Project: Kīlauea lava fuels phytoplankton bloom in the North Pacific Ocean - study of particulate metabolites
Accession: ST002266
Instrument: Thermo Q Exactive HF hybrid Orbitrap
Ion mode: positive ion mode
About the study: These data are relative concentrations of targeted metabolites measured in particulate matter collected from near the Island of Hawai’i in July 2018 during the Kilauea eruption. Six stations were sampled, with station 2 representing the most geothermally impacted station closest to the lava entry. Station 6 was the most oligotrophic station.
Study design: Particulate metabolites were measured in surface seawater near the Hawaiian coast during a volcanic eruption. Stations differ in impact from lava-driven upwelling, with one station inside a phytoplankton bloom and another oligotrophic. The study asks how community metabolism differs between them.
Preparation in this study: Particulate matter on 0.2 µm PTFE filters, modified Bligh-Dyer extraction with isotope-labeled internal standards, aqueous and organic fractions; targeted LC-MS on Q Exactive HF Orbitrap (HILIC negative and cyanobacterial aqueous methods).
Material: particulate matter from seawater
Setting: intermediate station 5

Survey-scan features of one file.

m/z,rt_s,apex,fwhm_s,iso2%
99.014,525,4.5e4,3,-
156.991,525,2.6e5,4,-
122.558,525,3.6e4,7,-
111.021,525,6.0e5,3,-
432.238,525,8.8e4,3,-
178.123,526,2.3e5,866,-
387.180,526,1.7e5,3,-
404.207,526,1.3e5,3,-
333.263,526,4.1e4,1,-
95.050,526,2.1e5,8,-
131.035,526,3.8e4,10,-
167.070,527,6.7e4,2,-
124.045,527,3.9e4,4,-
102.092,528,7.8e4,2,-
229.180,528,4.0e4,3,-
111.024,528,3.5e4,4,-
268.881,528,5.4e4,251,-
269.211,528,4.1e4,3,-
188.563,529,2.2e5,4,-
195.102,529,1.6e5,18,-
323.883,529,9.7e4,329,-
156.991,529,2.6e5,1,-
94.546,529,2.1e5,26,-
149.060,529,3.8e4,28,-
213.185,529,3.5e4,3,-
106.029,529,8.0e4,133,-
209.077,530,9.0e4,4,-
222.604,530,5.8e4,4,-
167.070,530,5.7e4,2,-
188.563,531,1.7e5,3,-
102.043,531,5.3e4,6,-
102.301,531,4.0e4,6,-
101.769,531,4.0e4,4,-
102.092,531,7.0e4,4,-
156.991,532,2.5e5,2,-
167.070,532,6.0e4,2,-
102.092,533,6.4e4,1,-
104.071,533,7.4e4,512,-
95.050,534,2.1e5,4,-
169.009,534,5.0e4,2,-
123.041,534,9.0e5,4,-
188.563,534,1.9e5,2,-
277.180,534,1.6e5,3,-
249.185,534,3.8e4,3,-
156.991,534,2.3e5,5,-
358.259,534,4.6e4,2,-
173.959,534,3.4e4,16,-
111.021,535,7.3e5,12,-
295.190,535,1.8e5,3,-
230.248,535,7.7e4,4,-
111.522,535,7.1e4,14,-
167.070,536,4.6e4,6,-
188.563,537,2.2e5,3,-
103.032,537,1.8e5,14,-
267.195,537,7.1e4,4,-
99.014,537,3.5e4,3,-
209.077,538,9.4e4,5,-
102.042,538,5.1e4,14,-
307.227,538,4.8e4,3,-
123.041,538,9.1e5,7,-
355.175,538,4.7e4,5,-
135.097,539,6.8e5,2,-
193.102,539,2.1e5,3,-
244.227,539,6.5e4,4,-
192.096,539,5.8e5,3,-
95.050,539,2.0e5,4,-
359.243,539,1.8e5,3,-
134.090,539,1.3e5,3,-
315.188,539,1.3e5,3,-
164.101,539,5.5e4,3,-
251.128,539,3.5e4,6,-
156.991,539,2.3e5,2,-
313.179,539,1.8e5,3,-
307.096,539,1.0e5,3,-
136.100,539,6.0e4,4,-
90.009,539,4.2e4,5,-
231.138,539,3.8e4,3,-
191.089,539,3.5e4,2,-
188.563,540,2.3e5,5,-
169.009,540,5.0e4,4,-
167.548,541,1.0e5,30,-
183.139,541,3.5e4,18,-
95.050,542,2.2e5,6,-
125.045,542,5.5e4,9,-
94.546,542,2.0e5,4,-
183.989,542,5.2e4,8,-
131.035,542,4.1e4,4,-
156.991,542,2.4e5,3,-
221.077,542,1.1e5,9,-
209.077,542,9.8e4,2,-
135.044,542,3.8e4,33,-
245.175,542,3.5e4,3,-
147.031,543,5.0e5,505,-
214.983,543,3.9e4,7,-
131.035,543,3.8e4,10,-
156.991,543,2.6e5,4,-
124.043,543,1.1e5,3,-
198.017,543,5.4e4,109,-
167.070,543,3.8e4,4,-
111.021,543,6.7e5,5,-
225.029,543,2.3e5,466,-
212.032,543,8.0e4,257,-
256.263,543,7.1e4,4,-
200.991,543,4.8e4,16,-
277.281,543,3.5e4,3,-
111.541,544,4.5e5,10,-
157.028,544,2.8e5,244,-
95.044,544,2.5e5,40,-
113.036,544,1.2e5,17,-
102.092,544,8.6e4,8,-
184.037,544,8.2e4,172,-
218.157,544,4.0e4,4,-
273.105,544,1.1e5,2,-
275.450,544,1.0e5,2,-
169.009,544,6.8e4,8,-
296.256,544,5.0e4,4,-
101.769,544,3.4e4,5,-
199.988,544,6.8e5,2,-
188.563,544,2.4e5,4,-
222.604,544,8.3e4,3,-
186.222,545,1.2e5,5,-
274.035,545,5.4e4,3,-
102.026,545,5.3e4,16,-
179.014,545,4.5e4,25,-
183.945,545,3.6e4,40,-
274.511,545,3.5e4,3,-
222.602,545,8.7e4,9,-
102.092,545,8.1e4,3,-
112.037,545,4.7e4,9,-
123.547,545,5.0e4,15,-
90.009,545,3.5e4,10,-
111.538,546,7.8e4,5,-
111.023,546,3.7e4,4,-
188.563,547,2.1e5,2,-
157.987,547,3.7e4,27,-
272.222,548,2.2e5,3,-
254.211,548,1.7e5,3,-
421.317,548,1.6e5,3,-
382.057,548,3.6e4,3,-
393.286,548,8.5e5,3,-
376.260,548,8.1e5,3,3
156.991,548,2.3e5,4,-
102.026,548,4.7e4,3,-
398.241,548,9.5e4,3,-
122.558,548,3.5e4,12,-
123.041,549,8.5e5,8,-
102.042,549,6.0e4,13,-
209.190,549,5.4e4,4,-
227.201,549,1.2e5,4,-
102.092,550,7.9e4,4,-
222.604,550,4.4e4,2,-
196.152,550,4.2e4,6,-
140.021,550,5.0e5,447,-
101.769,550,3.4e4,6,-
199.988,551,6.9e5,20,-
111.024,551,3.4e4,6,-
95.049,551,1.3e5,2,-
169.009,552,5.1e4,2,-
94.546,552,2.1e5,74,-
156.991,552,2.6e5,3,-
102.301,552,3.5e4,2,-
318.300,553,5.3e5,3,-
200.991,553,4.2e4,5,-
214.983,553,3.8e4,51,-
209.077,553,8.5e4,5,-
295.190,554,8.7e4,4,-
288.253,554,6.7e4,3,-
341.196,554,4.7e4,3,-
102.092,554,7.7e4,3,-
111.021,554,6.5e5,10,-
131.035,554,3.9e4,3,-
321.242,554,3.4e4,3,-
156.991,555,2.1e5,2,-
188.563,555,1.9e5,6,-
141.014,556,9.6e4,316,-
99.014,556,3.5e4,2,-
123.041,556,8.2e5,3,-
102.043,556,4.9e4,5,-
173.959,557,3.5e4,28,-
188.563,557,1.9e5,2,-
244.263,557,7.4e4,4,-
166.064,557,1.4e5,169,-
183.988,557,4.7e4,21,-
415.211,558,3.6e4,5,-
99.014,558,3.5e4,13,-
135.097,558,5.8e4,3,-
102.026,559,5.7e4,8,-
222.602,559,6.3e4,8,-
156.991,559,2.5e5,3,-
111.021,560,6.5e5,5,-
95.050,560,2.1e5,14,-
123.041,560,8.3e5,14,-
102.092,560,8.7e4,3,-
304.690,560,4.1e4,8,-
220.079,561,3.8e4,14,-
272.258,561,9.2e5,4,-
254.248,561,8.3e4,4,-
321.243,561,5.6e4,2,-
156.991,562,2.7e5,3,-
222.603,562,6.3e4,4,-
